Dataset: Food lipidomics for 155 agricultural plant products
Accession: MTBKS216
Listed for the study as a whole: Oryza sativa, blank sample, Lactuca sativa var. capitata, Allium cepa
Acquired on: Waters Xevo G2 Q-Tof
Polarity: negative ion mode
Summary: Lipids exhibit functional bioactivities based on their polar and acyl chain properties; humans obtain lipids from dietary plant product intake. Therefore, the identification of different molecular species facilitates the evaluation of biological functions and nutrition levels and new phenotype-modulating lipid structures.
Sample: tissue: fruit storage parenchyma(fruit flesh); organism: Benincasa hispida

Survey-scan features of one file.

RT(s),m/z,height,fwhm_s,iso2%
340,705.619,2.6e2,1,-
340,299.203,4.1e2,8,-
340,124.053,2.4e2,2,-
340,134.896,1.9e2,2,-
341,696.616,5.5e2,6,-
341,130.044,2.8e2,5,-
341,754.630,1.8e2,6,-
342,858.484,3.2e2,5,-
342,1398.246,2.4e2,5,-
343,860.472,3.9e2,6,-
343,144.885,3.6e2,5,-
343,838.612,3.2e2,5,-
343,720.607,3.1e2,6,-
343,820.639,2.3e2,4,-
343,107.026,1.7e2,5,-
344,769.657,2.3e2,6,-
345,1026.752,2.9e2,5,-
345,299.209,2.9e2,6,-
345,137.008,2.0e2,6,-
345,796.619,4.5e2,3,-
346,106.041,4.6e2,5,-
346,219.846,3.0e2,4,-
346,1051.763,4.1e2,2,-
346,886.652,3.7e2,3,-
346,764.663,2.6e2,2,-
346,887.672,1.8e2,4,-
346,892.636,3.0e2,2,-
346,924.562,2.1e2,2,-
346,1029.724,1.8e2,2,-
346,871.712,3.9e2,2,-
346,909.597,3.8e2,2,-
346,121.042,3.2e2,2,-
346,861.640,2.0e2,2,-
347,968.692,5.3e2,2,-
347,868.602,5.0e2,2,-
347,976.744,4.8e2,2,-
347,669.451,3.9e2,3,-
347,975.667,2.6e2,1,-
347,142.884,2.3e2,7,-
347,859.619,2.0e2,2,-
347,860.604,1.9e2,3,-
347,693.464,3.2e2,1,-
347,1052.754,2.8e2,4,-
347,971.703,2.3e2,2,-
347,696.467,2.2e2,2,-
347,320.727,1.9e2,3,-
347,127.051,1.8e2,3,-
347,880.609,3.5e2,3,-
347,691.428,1.7e2,1,-
347,883.667,4.7e2,1,-
347,968.674,4.2e2,5,-
348,910.705,1.7e2,3,-
348,908.704,5.4e2,3,-
348,1031.682,3.2e2,2,-
348,981.727,2.9e2,4,-
348,859.632,1.7e2,2,-
348,299.204,5.4e2,3,-
348,123.057,2.4e2,4,-
349,912.546,3.6e2,1,-
349,911.625,2.9e2,2,-
349,320.710,2.2e2,4,-
349,182.836,2.0e2,6,-
349,888.636,2.0e2,2,-
349,922.593,4.4e2,4,-
349,485.291,2.3e2,2,-
349,900.650,2.3e2,3,-
349,982.716,1.9e2,2,-
349,896.666,1.6e2,4,-
349,671.472,2.6e2,4,-
349,107.026,2.5e2,3,-
349,195.813,5.5e2,2,-
349,134.033,2.4e2,4,-
349,221.846,2.1e2,2,-
350,886.650,2.8e2,2,-
350,300.205,2.0e2,3,-
350,1008.749,1.8e2,4,-
350,125.036,1.6e2,1,-
350,910.600,5.5e2,3,-
350,874.629,4.7e2,2,-
350,130.037,2.4e2,3,-
350,921.664,1.8e2,3,-
350,219.846,3.2e2,2,-
350,110.039,1.7e2,2,-
351,885.659,2.8e2,4,-
351,169.880,2.4e2,2,-
351,669.458,2.2e2,4,-
351,123.016,1.9e2,3,-
351,148.054,1.6e2,4,-
351,1027.751,2.8e2,2,-
351,146.880,2.4e2,2,-
351,122.042,1.7e2,3,-
352,255.824,2.3e2,3,-
352,873.627,5.2e2,3,-
352,195.812,4.6e2,2,-
352,876.652,2.9e2,3,-
352,767.664,3.6e2,3,-
353,869.597,2.2e2,3,-
353,895.675,2.1e2,3,-
353,800.616,2.6e2,2,-
353,780.613,3.8e2,3,-
353,844.624,3.3e2,2,-
353,124.052,2.4e2,2,-
353,694.459,1.8e2,2,-
354,197.812,5.2e2,3,-
354,868.615,5.3e2,4,-
354,669.448,5.0e2,3,-
354,221.842,2.2e2,1,-
354,952.756,5.2e2,2,-
354,669.460,4.6e2,3,-
354,953.746,3.4e2,3,-
354,721.624,3.5e2,2,-
354,199.807,3.5e2,2,-
355,134.037,3.0e2,2,-
355,886.653,3.5e2,2,-
355,121.040,3.3e2,7,-
355,320.715,3.7e2,1,-
355,219.843,2.9e2,3,-
355,712.651,2.3e2,1,-
355,136.051,4.9e2,3,-
355,708.621,2.8e2,1,-
356,898.695,4.2e2,5,-
356,144.883,2.9e2,5,-
356,968.595,1.7e2,3,-
356,779.677,4.7e2,4,-
356,855.647,4.1e2,3,-
356,693.452,2.9e2,5,-
356,825.620,5.5e2,6,-
356,159.976,2.8e2,4,-
356,762.595,2.6e2,5,-
356,703.614,2.4e2,4,-
357,792.621,5.5e2,3,-
357,888.681,3.3e2,4,-
357,119.024,1.7e2,4,-
357,748.673,5.1e2,4,-
357,299.208,4.3e2,5,-
358,122.040,1.9e2,4,-
358,142.883,3.6e2,7,-
359,811.638,3.8e2,3,-
359,160.897,1.9e2,3,-
359,802.574,1.8e2,2,-
359,835.612,2.8e2,2,-
359,842.593,2.6e2,6,-
359,150.070,2.6e2,4,-
359,695.465,2.0e2,3,-
359,855.606,1.9e2,4,-
359,130.040,1.9e2,9,-
360,728.621,4.8e2,3,-
360,101.934,4.1e2,1,-
360,1090.732,3.0e2,4,-
360,1030.750,3.0e2,5,-
360,701.594,2.1e2,3,-
360,902.653,1.8e2,2,-
360,671.459,2.8e2,3,-
361,845.661,5.1e2,5,-
361,1054.776,3.6e2,3,-
361,1053.751,3.5e2,3,-
361,148.054,2.8e2,1,-
361,1090.750,2.4e2,4,-
361,839.635,5.4e2,6,-
361,846.663,4.8e2,4,-
361,868.607,3.8e2,2,-
361,123.057,2.5e2,3,-
361,248.920,2.0e2,1,-
361,913.649,1.7e2,4,-
361,159.977,2.8e2,6,-
362,144.882,4.4e2,3,-
362,897.679,3.0e2,7,-
362,928.597,2.7e2,4,-
363,137.010,2.8e2,6,-
363,1030.769,2.3e2,5,-
364,926.560,4.1e2,5,-
364,669.460,2.5e2,6,-
364,148.051,2.4e2,5,-
364,850.623,2.4e2,6,-
364,963.620,2.0e2,4,-
364,1031.767,3.0e2,3,-
364,124.056,2.6e2,3,-
364,811.626,2.3e2,3,-
365,895.620,2.1e2,8,-
365,1053.763,1.8e2,2,-
365,693.455,1.6e2,5,-
365,946.596,4.1e2,5,-
365,872.677,2.6e2,5,-
366,136.054,2.7e2,5,-
366,299.202,4.5e2,9,-
366,1013.577,2.2e2,3,-
366,320.710,2.2e2,3,-
366,134.038,1.9e2,3,-
366,116.928,1.6e2,4,-
367,671.469,3.6e2,3,-
367,110.038,3.3e2,4,-
367,1029.769,1.9e2,2,-
367,730.643,3.7e2,4,-
367,107.024,3.9e2,3,-
367,759.652,2.0e2,4,-
367,221.849,1.9e2,2,-
367,752.663,1.8e2,3,-
368,669.459,4.6e2,3,-
368,911.616,4.0e2,2,-
368,137.035,1.6e2,3,-
368,884.651,4.3e2,4,-
368,871.668,4.2e2,5,-
368,320.720,3.0e2,1,-
368,894.613,2.0e2,2,-
368,704.629,2.1e2,2,-
368,485.281,1.8e2,2,-
368,146.965,1.8e2,4,-
368,856.598,1.6e2,2,-
369,159.975,4.5e2,2,-
369,901.684,3.0e2,1,-
369,106.041,2.6e2,2,-
369,702.614,4.8e2,4,-
369,885.670,2.8e2,3,-
369,691.443,2.3e2,3,-
369,899.677,2.1e2,2,-
369,255.822,3.6e2,2,-
369,693.441,3.4e2,3,-
369,742.654,3.2e2,3,-
369,124.050,3.0e2,3,-
369,130.040,2.4e2,2,-
369,121.042,2.3e2,5,-
369,102.933,2.0e2,2,-
369,898.668,2.0e2,2,-
369,299.202,5.6e2,1,-
369,199.804,4.6e2,3,-
369,1067.758,3.1e2,1,-
369,324.717,2.1e2,2,-
370,856.610,3.6e2,3,-
370,157.931,2.9e2,2,-
370,838.634,2.6e2,1,-
370,142.878,1.6e2,3,-
370,911.624,2.6e2,5,-
370,912.628,2.4e2,2,-
371,299.200,4.3e2,4,-
371,862.687,3.2e2,3,-
371,708.657,3.0e2,4,-
371,725.639,2.9e2,4,-
371,714.617,2.3e2,2,-
371,1061.705,1.6e2,2,-
372,869.630,5.6e2,4,-
372,793.664,2.0e2,2,-
372,134.039,1.8e2,4,-
372,1103.706,1.8e2,3,-
372,886.668,1.6e2,2,-
372,746.631,4.0e2,4,-
372,745.620,3.5e2,4,-
372,322.713,3.0e2,4,-
372,873.691,4.2e2,4,-
373,888.656,3.1e2,3,-
374,121.040,3.9e2,2,-
374,136.052,2.2e2,4,-
374,902.687,2.1e2,3,-
374,915.698,1.6e2,4,-
374,851.637,4.8e2,2,-
374,120.055,1.9e2,3,-
374,1127.740,1.8e2,3,-
374,806.620,1.7e2,5,-
374,344.189,1.6e2,2,-
374,671.462,4.1e2,2,-
374,898.691,3.5e2,3,-
375,144.884,5.0e2,3,-
375,137.035,1.6e2,1,-
375,872.631,2.8e2,1,-
375,1114.724,4.6e2,2,-
375,744.621,3.7e2,2,-
375,695.478,3.3e2,2,-
375,221.848,3.1e2,3,-
375,697.492,3.0e2,3,-
375,1127.724,2.8e2,2,-
375,862.681,1.7e2,2,-
375,1098.745,2.5e2,3,-
376,853.663,4.5e2,4,-
376,914.684,3.8e2,2,-
376,138.020,3.3e2,2,-
376,898.670,2.7e2,2,-
376,1032.765,2.2e2,2,-
376,322.716,1.8e2,3,-
376,1129.731,2.7e2,3,-
376,243.901,2.4e2,1,-
376,868.605,2.9e2,2,-
376,148.053,2.7e2,3,-
376,1093.758,2.4e2,3,-
376,136.050,1.7e2,3,-
377,101.931,2.0e2,4,-
377,842.661,5.5e2,6,-
377,221.836,2.9e2,2,-
377,827.646,2.4e2,2,-
377,123.059,1.7e2,3,-
378,127.052,3.7e2,2,-
378,926.658,2.3e2,1,-
378,121.043,2.3e2,4,-
378,122.033,2.0e2,2,-
378,871.639,4.4e2,4,-
378,187.944,2.2e2,2,-
378,107.023,1.7e2,4,-
378,870.618,4.4e2,2,-
378,914.689,3.1e2,6,-
378,219.846,4.1e2,2,-
378,671.472,3.8e2,2,-
378,903.646,2.8e2,2,-
379,159.977,4.8e2,3,-
379,898.649,2.9e2,5,-
379,121.040,2.5e2,1,-
379,868.597,2.5e2,2,-
379,485.278,1.8e2,2,-
379,693.456,3.5e2,2,-
379,134.037,3.2e2,2,-
379,692.448,1.6e2,2,-
380,940.577,3.5e2,2,-
380,925.615,2.8e2,2,-
380,124.053,2.3e2,5,-
380,872.685,1.7e2,2,-
380,123.052,3.0e2,2,-
380,146.970,1.6e2,1,-
380,146.037,1.6e2,2,-
380,884.646,2.9e2,2,-
380,885.695,1.6e2,2,-
381,829.660,1.6e2,1,-
381,299.203,4.6e2,1,-
381,1057.774,2.6e2,3,-
381,182.839,2.1e2,2,-
381,757.684,2.7e2,3,-
381,827.643,1.8e2,3,-
381,134.032,2.1e2,2,-
382,123.057,2.2e2,2,-
382,939.617,2.1e2,2,-
382,886.672,1.9e2,2,-
382,915.690,1.8e2,3,-
382,1441.934,2.7e2,2,-
382,828.659,5.0e2,3,-
382,756.660,2.1e2,2,-
382,1055.780,4.0e2,4,-
382,695.462,2.4e2,2,-
383,142.882,2.7e2,3,-
383,906.660,2.5e2,1,-
383,121.042,2.1e2,4,-
383,670.459,2.8e2,3,-
383,106.040,2.1e2,5,-
383,130.042,1.6e2,2,-
383,221.843,2.8e2,2,-
383,695.471,4.1e2,4,-
383,101.935,3.0e2,3,-
383,843.603,1.9e2,2,-
384,773.656,4.1e2,2,-
384,148.052,2.2e2,2,-
384,255.822,2.1e2,2,-
384,826.638,3.0e2,5,-
384,1073.750,2.9e2,1,-
384,873.685,2.8e2,4,-
384,756.672,2.2e2,2,-
384,136.052,2.1e2,2,-
385,159.980,2.2e2,2,-
385,106.047,1.8e2,3,-
385,164.893,3.4e2,2,-
385,1055.764,3.2e2,4,-
385,320.719,2.3e2,2,-
385,746.647,2.2e2,2,-
385,691.444,2.0e2,2,-
386,322.716,3.3e2,3,-
386,255.828,3.0e2,3,-
386,868.625,1.9e2,3,-
386,1008.756,3.8e2,2,-
386,1090.718,3.5e2,2,-
386,872.649,2.5e2,2,-
386,199.809,4.3e2,6,-
386,134.896,1.6e2,3,-
387,320.724,3.4e2,3,-
387,755.649,3.0e2,2,-
387,156.980,1.8e2,2,-
387,1441.936,3.9e2,3,-
387,137.010,3.1e2,2,-
387,485.285,1.6e2,1,-
387,1090.744,2.7e2,4,-
387,124.055,2.4e2,3,-
387,756.665,1.8e2,3,-
387,159.974,1.7e2,2,-
387,1074.742,2.9e2,2,-
387,840.664,2.4e2,3,-
388,106.040,2.1e2,3,-
388,122.034,2.2e2,1,-
388,874.686,2.0e2,4,-
388,221.841,1.9e2,4,-
388,107.025,1.8e2,3,-
388,1103.735,3.3e2,4,-
388,671.467,5.1e2,3,-
388,669.454,4.2e2,5,-
389,693.451,3.7e2,3,-
389,257.819,2.9e2,6,-
389,320.714,2.8e2,2,-
389,299.204,5.1e2,6,-
389,691.437,1.6e2,3,-
389,826.648,2.0e2,3,-
389,257.823,1.8e2,2,-
389,1033.776,1.7e2,4,-
390,875.653,3.4e2,2,-
390,243.900,2.0e2,1,-
390,187.941,2.0e2,1,-
390,695.471,4.1e2,7,-
390,670.461,3.2e2,2,-
390,121.043,2.6e2,3,-
